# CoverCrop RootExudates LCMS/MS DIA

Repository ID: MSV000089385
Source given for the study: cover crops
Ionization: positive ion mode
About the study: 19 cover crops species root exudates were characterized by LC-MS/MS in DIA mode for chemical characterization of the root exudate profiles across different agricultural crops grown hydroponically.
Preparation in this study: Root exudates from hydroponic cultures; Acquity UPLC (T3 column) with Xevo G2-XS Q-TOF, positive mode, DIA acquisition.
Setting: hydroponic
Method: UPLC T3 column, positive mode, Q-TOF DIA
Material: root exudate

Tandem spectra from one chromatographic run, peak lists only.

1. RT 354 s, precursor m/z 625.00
# mass  Abundance
479.1525  999
149.0236  976
363.1417  906
207.0656  701
265.1076  629
397.1263  320
464.2587  261
480.1559  216
189.0551  180
121.0287  162
364.1464  155
557.1636  144
519.2767  130
112.1126  120

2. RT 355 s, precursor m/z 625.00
# mass  Abundance
479.1542  999
149.0238  837
207.0662  657
265.1082  649
363.1427  636
397.1275  505
557.1647  499
464.2604  356
480.1584  219
112.1124  188
261.2336  171
464.7629  160
84.9599  155
563.3052  154

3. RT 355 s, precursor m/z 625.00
# mass  Abundance
557.1630  999
479.1522  705
149.0237  624
265.1076  467
207.0657  452
397.1261  448
363.1419  379
558.1661  272
464.2585  233
347.2698  193
480.1563  153
563.3033  150
261.2332  129
464.7608  108

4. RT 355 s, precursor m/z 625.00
# mass  Abundance
557.1631  999
149.0236  365
479.1525  307
558.1666  270
397.1259  248
207.0657  221
363.1425  217
265.1077  208
347.2700  161
464.2591  100
121.0291  71
480.1566  68
261.2334  65
559.1695  62

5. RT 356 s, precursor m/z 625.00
# mass  Abundance
557.1631  999
149.0238  293
558.1663  273
363.1415  195
479.1523  161
347.2697  151
397.1258  148
207.0658  147
265.1075  113
559.1682  58
121.0288  56
464.2579  41
265.1907  40
193.0501  38

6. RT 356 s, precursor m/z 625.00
# mass  Abundance
557.1631  999
558.1663  274
149.0237  250
363.1418  185
347.2696  156
207.0658  109
479.1526  91
397.1260  76
265.1078  76
559.1687  59
121.0289  49
317.1833  41
265.1915  40
193.0500  38

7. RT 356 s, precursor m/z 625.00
# mass  Abundance
557.1632  999
558.1678  278
149.0237  241
347.2697  215
363.1419  196
207.0656  108
479.1527  71
265.1078  61
317.1839  61
265.1911  53
348.2733  50
121.0288  46
421.3065  46
559.1702  42

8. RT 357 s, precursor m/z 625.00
# mass  Abundance
557.1627  999
558.1650  242
347.2696  203
149.0237  171
363.1418  151
207.0658  76
317.1840  55
513.1371  53
265.1911  49
421.3065  48
348.2733  48
559.1686  46
479.1527  45
265.1076  42

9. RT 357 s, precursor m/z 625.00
# mass  Abundance
557.1629  999
558.1657  245
347.2700  174
149.0238  142
363.1422  125
513.1376  88
207.0660  62
559.1711  52
421.3066  46
265.1914  44
317.1839  42
348.2731  40
479.1530  35
165.1027  33

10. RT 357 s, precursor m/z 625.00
# mass  Abundance
557.1630  999
558.1677  258
149.0236  108
513.1367  108
347.2695  108
363.1414  88
559.1720  49
207.0658  48
421.3062  30
573.1379  27
265.1911  26
514.1407  25
193.0502  24
265.1078  23

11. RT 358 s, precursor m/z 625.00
# mass  Abundance
557.1633  999
558.1667  244
513.1368  150
149.0238  93
363.1416  74
347.2697  59
559.1702  44
207.0658  44
514.1407  36
193.0502  24
573.1373  24

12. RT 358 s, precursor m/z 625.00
# mass  Abundance
557.1628  999
513.1369  289
558.1665  256
149.0236  103
363.1419  73
514.1404  69
207.0656  52
559.1689  49
347.2695  35
193.0499  29
571.1426  25
389.2508  22
573.1387  21

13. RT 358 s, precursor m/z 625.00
# mass  Abundance
513.1370  999
557.1632  973
558.1661  263
514.1404  263
149.0236  223
363.1417  125
207.0658  119
571.1424  93
193.0502  71
389.2507  60
559.1683  54
515.1424  50
513.3659  38
265.1078  37

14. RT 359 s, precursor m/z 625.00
# mass  Abundance
513.1370  999
557.1630  393
514.1425  239
149.0235  182
207.0657  104
558.1660  98
571.1421  97
363.1418  64
193.0498  63
389.2505  51
515.1447  51
486.2713  49
563.3026  37
265.1081  32

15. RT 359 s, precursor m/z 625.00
# mass  Abundance
513.1370  999
514.1412  238
149.0238  144
557.1633  117
207.0657  90
571.1423  65
486.2713  59
389.2509  53
193.0500  44
366.2256  39
318.1131  36
563.3027  34
515.1395  30
558.1664  30

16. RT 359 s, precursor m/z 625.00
# mass  Abundance
513.1367  999
514.1403  241
149.0236  205
207.0656  134
389.2508  111
486.2713  103
366.2254  71
557.1637  62
571.1423  61
318.1128  58
563.3034  53
515.1424  48
265.1081  45
486.7738  45

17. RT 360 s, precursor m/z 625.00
# mass  Abundance
513.1373  999
149.0237  369
207.0659  258
389.2511  256
514.1406  234
486.2719  155
366.2255  110
563.3035  101
265.1084  96
318.1136  85
403.1003  79
486.7746  73
152.1076  65
537.1947  63

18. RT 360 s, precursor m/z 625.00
# mass  Abundance
513.1368  999
149.0235  960
389.2510  704
207.0657  688
486.2710  267
563.3025  252
514.1408  237
265.1078  230
403.0988  214
366.2255  173
537.1945  154
519.2773  147
189.0552  145
121.0288  139

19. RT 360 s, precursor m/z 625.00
# mass  Abundance
149.0236  999
207.0656  665
389.2510  657
513.1366  314
563.3023  279
403.0992  250
265.1072  240
441.2098  160
519.2761  145
189.0549  145
486.2711  139
121.0288  137
537.1938  136
229.0478  132

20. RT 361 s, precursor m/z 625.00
# mass  Abundance
149.0235  999
207.0656  629
389.2506  620
563.3028  297
403.0986  246
265.1074  216
441.2086  184
121.0286  149
189.0549  146
229.0470  125
607.3276  122
537.1943  118
390.2543  116
519.2761  104

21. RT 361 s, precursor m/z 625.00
# mass  Abundance
149.0237  999
389.2509  687
207.0653  604
601.1890  520
563.3030  292
403.0987  246
265.1071  196
441.2092  193
602.1921  159
121.0285  144
189.0551  136
390.2545  131
229.0474  129
537.1946  120

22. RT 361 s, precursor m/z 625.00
# mass  Abundance
601.1887  999
149.0235  457
389.2509  399
602.1926  300
207.0654  271
563.3033  124
403.0991  102
265.1074  89
441.2096  82
603.1962  71
390.2538  70
229.0479  67
121.0288  65
189.0549  54

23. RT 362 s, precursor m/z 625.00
# mass  Abundance
601.1888  999
389.2511  350
149.0237  337
602.1921  250
207.0658  193
563.3032  76
617.1644  69
390.2550  66
403.0985  63
265.1077  57
441.2092  49
229.0477  49
615.1674  43
473.1447  40

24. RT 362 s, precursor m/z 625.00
# mass  Abundance
601.1891  999
602.1928  282
389.2507  149
149.0235  134
207.0657  70
603.1965  59
617.1629  48
473.1449  31
390.2542  28
563.3027  25
403.0987  22

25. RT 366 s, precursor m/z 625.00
# mass  Abundance
601.1895  999
602.1932  291
389.2523  208
149.0237  139
207.0657  97
603.1954  67
265.1081  43
390.2563  41
563.3036  39
601.4374  38
617.1643  37
251.2121  36
112.1124  33
232.1310  33

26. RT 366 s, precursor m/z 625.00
# mass  Abundance
601.1895  999
389.2520  437
149.0236  309
602.1931  282
207.0658  262
265.1075  120
563.3035  120
112.1128  97
251.2124  87
537.1951  87
607.3287  84
390.2549  84
387.2342  65
603.1960  65

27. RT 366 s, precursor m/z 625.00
# mass  Abundance
601.1901  999
389.2521  852
149.0237  787
207.0659  744
563.3032  307
265.1069  295
602.1940  290
444.1629  273
387.2354  269
537.1951  248
441.2091  238
112.1125  236
557.1642  229
607.3288  227

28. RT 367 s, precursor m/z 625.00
# mass  Abundance
207.0657  999
149.0236  992
389.2512  698
601.1895  624
444.1634  573
387.2348  387
265.1076  362
441.2098  344
416.3175  338
563.3028  337
607.3287  331
441.1525  322
537.1942  307
557.1633  287

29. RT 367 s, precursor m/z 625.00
# mass  Abundance
207.0657  999
149.0236  963
444.1630  716
389.2506  506
607.3289  506
387.2354  430
441.1530  421
416.3159  414
601.1899  402
265.1077  325
112.1126  324
441.2094  304
537.1944  303
563.3028  301

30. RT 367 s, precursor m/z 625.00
# mass  Abundance
207.0660  999
149.0241  966
607.3305  869
444.1634  722
387.2357  511
441.1527  457
416.3162  419
389.2507  367
563.3036  362
112.1125  353
601.1903  335
265.1077  331
537.1955  328
304.0979  307

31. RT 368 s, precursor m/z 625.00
# mass  Abundance
607.3303  999
207.0661  808
149.0238  716
304.0976  612
387.2353  495
444.1634  459
563.3037  383
530.2979  367
441.1539  335
112.1124  317
608.3336  295
537.1949  277
265.1080  274
416.3156  274

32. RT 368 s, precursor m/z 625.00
# mass  Abundance
607.3301  999
304.0974  936
207.0657  615
149.0239  559
530.2982  485
387.2351  463
563.3027  393
112.1123  273
608.3340  268
265.1073  256
444.1643  228
537.1957  224
530.7991  217
305.1008  208

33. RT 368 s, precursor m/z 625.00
# mass  Abundance
304.0976  999
607.3303  563
530.2979  376
207.0659  371
387.2353  321
149.0238  305
563.3032  279
305.1014  224
530.7996  177
112.1124  170
608.3334  156
265.1083  156
537.1951  149
415.1942  131

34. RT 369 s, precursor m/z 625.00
# mass  Abundance
304.0977  999
607.3304  324
530.2984  259
207.0660  238
387.2350  217
305.1013  216
149.0238  191
563.3038  176
112.1127  131
226.0506  123
530.7991  119
265.1079  111
537.1957  95
608.3344  85

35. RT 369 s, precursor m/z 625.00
# mass  Abundance
304.0976  999
607.3306  250
305.1013  209
387.2352  189
207.0659  188
530.2975  158
149.0238  156
563.3039  119
226.0510  119
112.1125  106
265.1078  100
441.1531  90
433.2782  83
537.1955  80

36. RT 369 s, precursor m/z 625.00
# mass  Abundance
304.0978  999
607.3298  300
387.2347  237
207.0657  236
305.1017  216
149.0239  201
441.1530  190
265.1078  134
563.3029  117
112.1125  117
530.2985  117
226.0506  116
433.2777  110
537.1954  98

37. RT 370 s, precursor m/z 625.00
# mass  Abundance
304.0988  999
607.3300  478
441.1529  445
387.2350  382
207.0661  380
149.0237  317
305.1019  217
265.1075  211
433.2769  195
527.1549  190
112.1127  163
563.3030  161
537.1954  145
279.0955  136

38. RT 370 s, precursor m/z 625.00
# mass  Abundance
441.1526  999
607.3303  690
207.0660  641
149.0238  635
387.2337  502
527.1530  480
265.1074  389
433.2775  368
304.1334  356
304.0966  330
367.1156  312
112.1125  256
623.1732  228
537.1948  220

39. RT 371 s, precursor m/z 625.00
# mass  Abundance
441.1530  999
207.0660  815
149.0237  800
527.1533  780
607.3295  769
304.1330  753
265.1076  515
387.2343  479
367.1154  474
433.2772  453
112.1124  334
537.1957  270
84.9603  237
623.1746  225

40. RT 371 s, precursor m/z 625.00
# mass  Abundance
207.0659  999
527.1529  991
304.1338  986
149.0236  983
607.3295  890
265.1077  696
367.1164  684
441.1524  624
281.1146  583
433.2776  511
387.2316  430
112.1121  326
329.1363  320
461.1426  293

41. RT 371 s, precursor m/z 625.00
# mass  Abundance
207.0660  999
281.1151  953
149.0238  898
304.1333  878
607.3299  870
265.1075  809
527.1523  802
329.1368  681
367.1161  569
433.2764  461
461.1418  427
205.1002  360
159.0120  343
112.1123  331

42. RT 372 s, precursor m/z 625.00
# mass  Abundance
329.1365  999
281.1151  995
207.0658  862
265.1074  771
149.0238  716
461.1429  541
607.3298  537
304.1338  471
527.1526  470
159.0121  390
205.1007  386
203.0857  367
433.2778  357
367.1161  317

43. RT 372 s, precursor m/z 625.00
# mass  Abundance
329.1367  999
281.1154  740
265.1079  599
207.0658  589
149.0237  462
461.1429  427
205.1009  303
159.0123  298
203.0853  288
607.3298  272
552.3104  245
204.0930  237
433.2770  222
178.0781  205

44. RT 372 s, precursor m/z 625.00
# mass  Abundance
329.1366  999
281.1156  495
265.1079  474
207.0658  458
149.0236  343
461.1425  338
552.3104  213
205.1005  202
203.0858  198
159.0125  197
320.1289  190
330.1400  184
91.0547  168
204.0934  164

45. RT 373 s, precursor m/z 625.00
# mass  Abundance
329.1365  999
265.1077  394
207.0658  390
281.1155  324
149.0235  307
461.1423  267
367.1164  183
330.1401  181
552.3112  167
320.1290  159
91.0546  150
607.3296  150
205.1003  129
437.2180  126

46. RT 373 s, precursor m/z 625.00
# mass  Abundance
329.1361  999
207.0656  348
265.1076  312
149.0235  274
461.1420  214
367.1161  196
281.1147  192
276.1029  181
330.1396  180
437.2173  156
607.3295  155
229.0473  122
91.0546  120
128.0620  110

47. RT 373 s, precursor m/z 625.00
# mass  Abundance
329.1366  999
207.0655  347
149.0236  285
265.1078  268
276.1025  249
437.2165  182
461.1426  179
367.1156  176
330.1396  168
607.3291  167
229.0476  154
281.1149  147
91.0545  112
128.0618  102

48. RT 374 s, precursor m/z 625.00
# mass  Abundance
329.1366  999
207.0658  384
149.0236  327
276.1025  297
265.1078  243
229.0479  206
437.2174  180
607.3297  178
461.1433  175
330.1400  168
281.1146  160
367.1165  144
623.1738  106
449.1431  104

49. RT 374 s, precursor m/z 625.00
# mass  Abundance
329.1367  999
207.0659  508
149.0239  456
276.1026  324
229.0479  303
265.1078  299
281.1154  265
607.3295  224
461.1432  214
437.2162  177
449.1423  171
330.1404  168
367.1160  161
537.1957  156

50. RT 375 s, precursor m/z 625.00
# mass  Abundance
329.1365  999
207.0654  925
149.0236  760
265.1075  578
229.0472  531
281.1148  489
461.1424  435
607.3289  393
276.1028  358
359.2035  306
449.1427  292
537.1954  259
159.0120  259
367.1166  237

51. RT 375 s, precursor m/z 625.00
# mass  Abundance
207.0660  999
149.0240  839
265.1076  796
461.1425  600
229.0478  524
607.3294  506
329.1370  505
281.1151  437
359.2038  332
537.1946  304
449.1433  256
159.0122  237
569.1277  227
367.1156  222

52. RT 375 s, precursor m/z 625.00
# mass  Abundance
207.0659  999
265.1079  922
149.0238  828
461.1424  732
607.3296  570
229.0476  390
359.2032  315
452.1320  313
281.1147  295
537.1943  273
563.3022  201
335.2692  190
329.1368  188
569.1266  187

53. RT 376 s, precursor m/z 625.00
# mass  Abundance
265.1079  999
207.0659  955
149.0238  829
461.1422  825
607.3302  601
452.1318  426
485.1787  420
571.1793  353
359.2036  318
229.0475  311
537.1945  274
335.2697  237
569.1269  216
563.3030  205

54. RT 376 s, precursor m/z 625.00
# mass  Abundance
485.1785  999
265.1075  757
207.0659  729
149.0238  655
571.1785  592
461.1419  578
607.3297  412
452.1317  398
486.1823  259
359.2034  252
229.0475  241
569.1266  199
537.1946  198
563.3037  177

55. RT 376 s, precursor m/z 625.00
# mass  Abundance
485.1786  999
571.1790  416
207.0656  304
149.0235  290
265.1075  280
486.1821  240
461.1419  202
452.1322  166
607.3290  138
572.1821  117
229.0478  115
152.1074  113
359.2035  106
569.1265  103

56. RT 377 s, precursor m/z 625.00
# mass  Abundance
485.1780  999
571.1784  352
486.1817  248
149.0237  164
207.0655  159
265.1074  125
281.1150  113
572.1814  96
152.1073  86
461.1424  82
452.1316  79
205.1008  69
229.0477  69
359.2024  64

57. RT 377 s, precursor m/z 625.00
# mass  Abundance
485.1781  999
571.1783  337
486.1814  249
149.0235  126
281.1149  122
207.0657  116
572.1809  92
205.1010  73
203.0854  70
265.1072  69
159.0118  62
204.0928  58
229.0475  55
202.0779  54

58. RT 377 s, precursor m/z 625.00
# mass  Abundance
485.1782  999
571.1784  359
486.1819  263
281.1152  134
149.0237  116
572.1819  101
207.0656  100
361.2849  82
205.1008  80
203.0852  77
159.0119  66
204.0929  61
202.0780  59
229.0473  53

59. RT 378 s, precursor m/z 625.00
# mass  Abundance
485.1784  999
571.1785  385
486.1819  248
361.2850  171
281.1151  137
149.0237  125
207.0657  112
572.1820  109
203.0856  78
205.1010  78
159.0121  72
229.0474  62
204.0930  61
202.0780  59

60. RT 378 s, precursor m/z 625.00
# mass  Abundance
485.1783  999
571.1787  436
361.2849  356
486.1820  246
149.0237  171
281.1151  149
207.0656  147
572.1822  119
362.2882  85
229.0477  83
279.2070  82
203.0854  78
159.0122  76
313.1625  75

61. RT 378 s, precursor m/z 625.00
# mass  Abundance
485.1780  999
361.2850  917
571.1783  558
149.0236  311
207.0653  268
486.1819  241
362.2884  220
313.1624  212
279.2066  206
281.1149  169
453.1158  162
572.1810  151
265.1080  148
179.1179  137

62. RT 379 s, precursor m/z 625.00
# mass  Abundance
361.2852  999
485.1785  345
571.1789  307
362.2888  245
149.0238  233
279.2075  227
313.1624  213
207.0656  200
179.1184  156
453.1174  145
265.1078  127
197.1291  114
229.0477  93
572.1823  83

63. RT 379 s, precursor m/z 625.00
# mass  Abundance
361.2851  999
571.1785  249
362.2885  241
279.2069  233
149.0236  183
313.1625  175
207.0659  169
179.1181  155
453.1168  119
485.1784  115
265.1072  112
197.1284  102
414.3108  74
572.1814  67

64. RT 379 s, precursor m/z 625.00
# mass  Abundance
361.2850  999
571.1783  295
362.2885  237
279.2071  225
149.0236  188
207.0658  170
179.1181  149
313.1623  148
265.1077  128
416.3158  110
197.1285  105
453.1171  105
572.1821  82
414.3109  81

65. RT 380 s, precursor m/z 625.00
# mass  Abundance
361.2848  999
571.1781  390
149.0237  292
416.3155  270
207.0656  247
362.2883  230
279.2069  221
265.1075  172
179.1179  144
453.1172  133
313.1623  122
572.1815  109
414.3115  108
197.1287  102

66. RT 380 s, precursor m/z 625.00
# mass  Abundance
361.2854  999
149.0239  952
416.3167  761
207.0658  581
571.1790  534
265.1076  333
453.1177  277
121.0288  230
362.2889  222
279.2068  207
417.3196  205
395.0739  200
229.0480  170
572.1827  155

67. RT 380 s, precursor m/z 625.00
# mass  Abundance
149.0238  999
395.0739  616
207.0658  479
416.3159  343
121.0288  311
361.2853  199
453.1174  162
265.1078  159
571.1787  148
396.0781  121
229.0476  119
417.3195  104
305.1000  90
483.1270  87

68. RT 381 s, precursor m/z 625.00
# mass  Abundance
395.0739  999
149.0237  987
207.0657  420
121.0289  348
396.0774  199
416.3161  138
453.1169  117
444.1631  114
265.1075  90
229.0476  90
150.0272  87
305.1003  72
411.0389  72
355.0817  60

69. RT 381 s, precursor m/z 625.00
# mass  Abundance
395.0741  999
149.0238  808
207.0658  333
121.0288  309
396.0774  203
444.1630  111
453.1165  79
150.0273  75
229.0476  70
265.1079  58
411.0394  58
355.0816  56
305.1001  49
416.3157  48

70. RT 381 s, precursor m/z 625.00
# mass  Abundance
395.0735  999
149.0234  747
121.0286  346
207.0655  325
396.0773  174
444.1629  113
229.0473  67
453.1158  64
355.0813  63
411.0390  61
265.1075  50
150.0272  47
297.0393  44
305.0995  41

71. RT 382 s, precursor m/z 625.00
# mass  Abundance
395.0740  999
149.0235  636
121.0287  284
207.0656  257
396.0766  173
444.1631  63
150.0273  56
355.0815  53
411.0390  46
229.0478  46
297.0398  38
265.1076  36
453.1161  35
65.0387  33

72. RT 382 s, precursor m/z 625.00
# mass  Abundance
395.0738  999
149.0234  659
121.0288  245
207.0656  219
396.0765  157
355.0819  46
229.0480  42
411.0393  42
150.0264  40
444.1633  38
397.0807  34
297.0399  33
265.1079  31
65.0388  27

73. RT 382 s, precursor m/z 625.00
# mass  Abundance
395.0740  999
149.0237  671
121.0287  226
207.0655  207
396.0770  184
150.0281  52
355.0815  43
411.0394  41
229.0475  37
297.0397  31
265.1077  29
397.0781  26
208.0690  25
65.0387  24

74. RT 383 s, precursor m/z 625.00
# mass  Abundance
395.0734  999
149.0238  522
207.0654  203
121.0288  203
396.0776  181
150.0271  48
411.0393  41
229.0477  40
265.1075  39
355.0815  38
527.1528  33
232.1121  31
455.1685  28
297.0401  26

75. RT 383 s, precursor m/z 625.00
# mass  Abundance
395.0736  999
149.0236  971
207.0655  385
121.0286  339
396.0768  186
232.1124  108
265.1078  94
405.3108  91
455.1683  88
150.0271  82
411.0392  77
527.1530  77
229.0477  74
417.0560  56

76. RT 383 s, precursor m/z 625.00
# mass  Abundance
149.0237  999
395.0734  659
207.0656  416
121.0287  306
405.3112  247
232.1126  219
265.1072  154
230.1178  145
455.2247  123
396.0767  121
148.0395  114
455.1670  112
607.3292  97
527.1525  88

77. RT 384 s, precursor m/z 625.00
# mass  Abundance
149.0237  999
405.3115  570
207.0657  528
230.1181  424
455.2245  364
395.0735  346
232.1126  332
148.0397  323
121.0285  274
265.1073  252
607.3280  153
406.3138  150
275.2492  138
455.1675  125

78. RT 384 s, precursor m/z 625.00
# mass  Abundance
149.0241  999
405.3114  880
230.1182  764
455.2248  639
207.0662  624
148.0395  561
265.1080  394
232.1129  349
275.2485  325
406.3144  258
121.0288  248
441.2100  200
105.0341  199
607.3295  194

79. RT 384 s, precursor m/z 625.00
# mass  Abundance
149.0242  999
405.3111  915
230.1182  875
207.0657  750
455.2253  733
148.0400  687
275.2488  603
265.1076  529
441.2089  374
111.0914  297
105.0336  279
493.1681  262
406.3138  255
387.2141  254

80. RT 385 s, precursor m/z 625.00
# mass  Abundance
149.0241  999
275.2488  999
207.0661  882
230.1181  749
265.1079  673
405.3114  638
455.2249  580
148.0396  573
441.2099  532
111.0916  474
283.0788  467
193.1704  380
493.1686  343
105.0340  285

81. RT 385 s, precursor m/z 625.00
# mass  Abundance
275.2491  999
149.0238  774
207.0660  716
265.1076  579
283.0797  572
111.0916  495
193.1705  392
230.1181  339
372.3013  330
441.2095  327
421.1725  282
493.1683  261
455.2253  256
148.0397  253

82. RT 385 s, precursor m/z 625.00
# mass  Abundance
275.2486  999
207.0656  768
149.0236  748
283.0791  698
265.1076  594
111.0916  440
421.1717  427
372.3006  423
193.1705  388
497.1426  341
387.1420  312
279.0935  235
527.1523  232
493.1685  230

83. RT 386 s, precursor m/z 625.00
# mass  Abundance
149.0237  999
207.0658  970
283.0793  921
275.2486  877
265.1071  784
421.1700  640
335.2322  636
372.3009  598
497.1422  488
387.1414  438
111.0915  408
527.1522  389
253.1550  328
193.1701  326

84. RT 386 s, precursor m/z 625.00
# mass  Abundance
207.0658  999
335.2325  908
149.0236  890
283.0793  805
265.1071  680
421.1709  612
275.2488  501
527.1520  480
372.3010  460
253.1544  448
497.1422  422
255.0900  387
387.1429  378
521.3299  318

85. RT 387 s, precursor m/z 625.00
# mass  Abundance
335.2327  999
207.0657  956
149.0236  939
283.0790  612
265.0843  610
421.1721  522
265.1072  485
253.1546  469
527.1525  467
255.0898  375
497.1423  342
361.1631  293
372.3006  293
521.3283  286

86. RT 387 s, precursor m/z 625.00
# mass  Abundance
265.0841  999
149.0237  881
207.0661  800
335.2328  633
341.0663  488
439.0995  378
283.0797  368
193.0505  352
527.1529  344
421.1725  304
253.1546  304
265.1081  282
361.1636  265
115.0755  243

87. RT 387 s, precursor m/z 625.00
# mass  Abundance
265.0852  999
149.0236  770
341.0660  594
207.0658  542
439.0992  448
193.0500  390
383.2903  297
571.1794  293
335.2321  254
115.0757  221
527.1531  215
379.1489  191
283.0794  177
361.1627  174

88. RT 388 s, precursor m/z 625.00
# mass  Abundance
265.0838  999
571.1788  999
149.0237  967
341.0658  827
383.2903  658
439.0992  618
207.0658  576
193.0503  572
572.1823  282
115.0753  234
530.2662  228
297.0398  216
379.1491  210
251.0912  204

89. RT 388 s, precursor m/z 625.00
# mass  Abundance
571.1784  999
149.0237  494
383.2905  405
341.0659  401
265.0850  368
439.0996  296
572.1820  289
207.0656  277
193.0499  259
530.2658  165
148.0395  124
297.0399  111
230.1183  111
508.2831  110

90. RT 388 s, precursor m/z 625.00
# mass  Abundance
571.1785  999
572.1821  277
149.0238  264
383.2904  201
207.0656  168
341.0659  159
530.2657  134
439.0996  125
193.0502  112
569.1264  99
265.0830  97
508.2836  93
428.3269  83
148.0398  80

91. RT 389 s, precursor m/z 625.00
# mass  Abundance
571.1786  999
572.1818  282
149.0239  166
207.0657  131
569.1265  127
357.1885  96
530.2664  93
383.2905  93
508.2845  72
428.3275  65
341.0657  61
573.1843  61
439.0998  52
193.0502  52
